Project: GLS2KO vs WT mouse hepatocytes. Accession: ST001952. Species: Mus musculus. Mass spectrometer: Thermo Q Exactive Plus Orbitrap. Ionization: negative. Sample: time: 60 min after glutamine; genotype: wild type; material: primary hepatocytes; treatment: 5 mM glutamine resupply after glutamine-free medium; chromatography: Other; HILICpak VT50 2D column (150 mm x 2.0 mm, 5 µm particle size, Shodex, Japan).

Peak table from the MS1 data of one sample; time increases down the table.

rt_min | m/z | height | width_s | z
22.49 | 126.924 | 4.8e4 | 3 | -
22.49 | 127.015 | 3.7e4 | 26 | -
22.50 | 532.842 | 1.9e5 | 45 | -
22.50 | 652.804 | 7.9e4 | 12 | -
22.50 | 126.031 | 6.7e4 | 35 | -
22.50 | 330.880 | 4.6e4 | 47 | -
22.50 | 750.785 | 3.8e4 | 20 | -
22.52 | 272.055 | 1.1e5 | 53 | -
22.52 | 126.925 | 1.1e5 | 11 | -
22.52 | 630.822 | 9.5e4 | 43 | -
22.52 | 296.896 | 5.2e4 | 43 | -
22.52 | 98.963 | 3.8e4 | 11 | -
22.54 | 91.004 | 2.1e5 | 27 | -
22.54 | 196.951 | 1.9e5 | 24 | -
22.54 | 126.952 | 5.9e4 | 17 | -
22.54 | 196.927 | 4.6e4 | 28 | -
22.54 | 195.951 | 4.0e4 | 12 | -
22.54 | 80.963 | 3.9e4 | 29 | -
22.54 | 126.557 | 3.9e4 | 22 | -
22.56 | 98.974 | 2.5e5 | 10 | -
22.56 | 102.951 | 4.6e4 | 49 | -
22.57 | 158.926 | 2.0e5 | 24 | -
22.57 | 510.861 | 1.2e5 | 31 | -
22.57 | 390.902 | 8.1e4 | 23 | -
22.57 | 608.838 | 3.8e4 | 21 | -
22.59 | 126.760 | 2.5e5 | 8 | -
22.59 | 96.873 | 1.5e5 | 4 | -
22.59 | 98.849 | 1.0e5 | 5 | -
22.59 | 126.926 | 6.7e4 | 3 | -
22.59 | 194.670 | 4.8e4 | 7 | -
22.59 | 728.800 | 4.1e4 | 30 | -
22.60 | 72.993 | 8.5e4 | 17 | -
22.62 | 127.603 | 5.3e4 | 9 | -
22.62 | 126.214 | 4.9e4 | 10 | -
22.62 | 126.859 | 4.2e4 | 12 | -
22.62 | 97.974 | 4.0e4 | 23 | -
22.63 | 126.886 | 5.1e4 | 8 | -
22.66 | 126.926 | 4.9e4 | 4 | -
22.69 | 288.008 | 5.6e4 | 42 | -
22.70 | 97.067 | 1.9e5 | 13 | -
